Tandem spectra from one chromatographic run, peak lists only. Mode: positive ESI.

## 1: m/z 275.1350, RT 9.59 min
259.1074 <17%>
243.0774 <20%>
233.1142 <44%>
217.1977 <17%>
215.1550 <57%>
215.1393 <100%>
191.0748 <18%>
183.1155 <24%>
173.0915 <35%>
164.1166 <29%>
162.0918 <16%>
161.1345 <20%>
161.1123 <19%>
159.0768 <24%>
141.0275 <13%>
137.1002 <13%>
133.1011 <25%>
131.0892 <20%>
119.0836 <33%>
116.0624 <21%>
105.0705 <16%>
105.0635 <14%>

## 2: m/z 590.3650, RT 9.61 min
561.2126 <22%>
550.2234 <22%>
532.2781 <25%>
497.3046 <28%>
452.6968 <26%>
441.7472 <40%>
418.2629 <38%>
388.2312 <22%>
367.2200 <30%>
341.1363 <26%>
335.1786 <27%>
305.1143 <22%>
278.2167 <24%>
277.2178 <22%>
235.1251 <22%>
235.1166 <31%>
147.0633 <46%>
140.9145 <100%>
118.0961 <34%>
105.0740 <24%>
87.0428 <28%>
73.0284 <26%>

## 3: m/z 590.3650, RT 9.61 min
545.2983 <81%>
545.1825 <41%>
504.3172 <49%>
482.3513 <92%>
474.3512 <98%>
462.2539 <64%>
459.1709 <47%>
393.2041 <100%>
387.1703 <47%>
380.0966 <41%>
350.8513 <53%>
331.1459 <40%>
324.1836 <62%>
321.2210 <43%>
277.2284 <91%>
235.1454 <51%>
204.0868 <51%>
187.1058 <41%>
178.1133 <49%>
175.0949 <68%>
157.0333 <41%>
133.0901 <40%>

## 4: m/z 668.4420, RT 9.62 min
651.4200 <32%>
651.3747 <65%>
641.0818 <45%>
632.8829 <50%>
626.7685 <50%>
623.3351 <82%>
622.9950 <65%>
622.3560 <38%>
587.9299 <45%>
584.1891 <37%>
543.3655 <42%>
527.1915 <100%>
518.1725 <37%>
475.0616 <35%>
436.1470 <75%>
429.0885 <40%>
385.2453 <30%>
377.2806 <53%>
273.1609 <73%>
161.0761 <43%>
139.0707 <33%>
110.0632 <35%>

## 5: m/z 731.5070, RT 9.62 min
723.3503 <9%>
715.4061 <10%>
695.2590 <13%>
549.2173 <9%>
514.2765 <7%>
500.7662 <18%>
421.2495 <9%>
407.3056 <14%>
353.2324 <9%>
290.2128 <10%>
233.1806 <18%>
221.1404 <45%>
177.1227 <11%>
177.1101 <22%>
133.0965 <30%>
133.0849 <100%>
128.0543 <11%>
117.0957 <14%>
117.0895 <10%>
99.1186 <8%>
89.0586 <9%>
85.1063 <9%>

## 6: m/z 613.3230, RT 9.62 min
604.8506 <17%>
577.3556 <12%>
552.8618 <17%>
540.8884 <100%>
520.1254 <16%>
425.1277 <12%>
391.1889 <16%>
336.0169 <12%>
333.0964 <18%>
310.1352 <16%>
304.1923 <28%>
302.1502 <19%>
271.2310 <14%>
257.2237 <13%>
241.1874 <12%>
240.9734 <16%>
227.1282 <17%>
133.0832 <16%>
107.9735 <12%>
107.9667 <22%>
99.0835 <13%>
89.0605 <12%>

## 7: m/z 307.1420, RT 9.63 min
295.1249 <43%>
290.1107 <67%>
289.1862 <46%>
289.0961 <40%>
260.1132 <34%>
239.1381 <36%>
235.1433 <31%>
217.2049 <39%>
211.1441 <37%>
207.0098 <33%>
204.0980 <31%>
175.1506 <45%>
175.0652 <40%>
161.1323 <100%>
149.0209 <33%>
147.1260 <93%>
147.0900 <31%>
121.1060 <36%>
109.0609 <31%>
99.8836 <30%>
93.0728 <49%>
89.0561 <30%>

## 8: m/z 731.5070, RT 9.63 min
647.3330 <10%>
560.2339 <8%>
540.0604 <7%>
346.1799 <8%>
265.1028 <10%>
244.1211 <8%>
233.1734 <21%>
231.1660 <8%>
221.1390 <11%>
177.1213 <20%>
177.1104 <9%>
175.1487 <11%>
175.1379 <10%>
161.1204 <7%>
133.0902 <100%>
133.0819 <23%>
117.0966 <11%>
117.0916 <25%>
89.0654 <17%>
89.0601 <27%>
85.1041 <12%>
71.0540 <8%>

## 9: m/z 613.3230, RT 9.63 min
611.3656 <37%>
572.3031 <48%>
559.3043 <38%>
559.1300 <60%>
533.2183 <46%>
490.8239 <56%>
489.8790 <42%>
481.2424 <38%>
463.2403 <100%>
441.2729 <37%>
435.4078 <58%>
427.9475 <38%>
357.0932 <100%>
352.3135 <37%>
335.0175 <38%>
320.2487 <50%>
230.0695 <73%>
223.0216 <42%>
193.0843 <42%>
140.0924 <42%>
117.0962 <69%>
117.0634 <44%>

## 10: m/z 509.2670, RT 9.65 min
469.2581 <25%>
463.7648 <31%>
385.8738 <67%>
369.2202 <85%>
365.1783 <100%>
351.1873 <41%>
346.1514 <30%>
342.1205 <42%>
341.2123 <24%>
337.1887 <41%>
337.1758 <29%>
309.1836 <23%>
307.1985 <23%>
294.1541 <29%>
291.1874 <53%>
290.1256 <22%>
265.1382 <29%>
247.0852 <31%>
246.0292 <24%>
230.1265 <23%>
161.1354 <60%>
144.0791 <27%>

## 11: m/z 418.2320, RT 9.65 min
418.2336 <21%>
361.2454 <21%>
337.2758 <32%>
337.1541 <22%>
312.1226 <20%>
295.2739 <45%>
288.1270 <23%>
261.0669 <19%>
252.2110 <26%>
251.1653 <29%>
235.0955 <19%>
188.1174 <22%>
187.0507 <32%>
179.0060 <22%>
174.1309 <21%>
164.9341 <22%>
159.9801 <19%>
141.0247 <21%>
133.0885 <24%>
102.0691 <50%>
89.0587 <100%>
80.0539 <26%>

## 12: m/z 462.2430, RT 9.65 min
440.2513 <58%>
422.1514 <23%>
418.2465 <51%>
380.1291 <25%>
380.1026 <25%>
328.1128 <20%>
301.1921 <22%>
295.3361 <20%>
261.0417 <79%>
235.1659 <22%>
233.0856 <41%>
217.0512 <24%>
189.0647 <22%>
189.0439 <53%>
177.0541 <25%>
165.0818 <28%>
161.1213 <23%>
145.0256 <26%>
145.0160 <23%>
133.0842 <36%>
102.0729 <100%>
89.0632 <20%>

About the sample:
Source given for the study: cover crops
Preparation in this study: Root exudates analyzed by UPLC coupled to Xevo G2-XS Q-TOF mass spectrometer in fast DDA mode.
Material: root exudate
Title: CoverCrop RootExudates LCMS/MS DDA
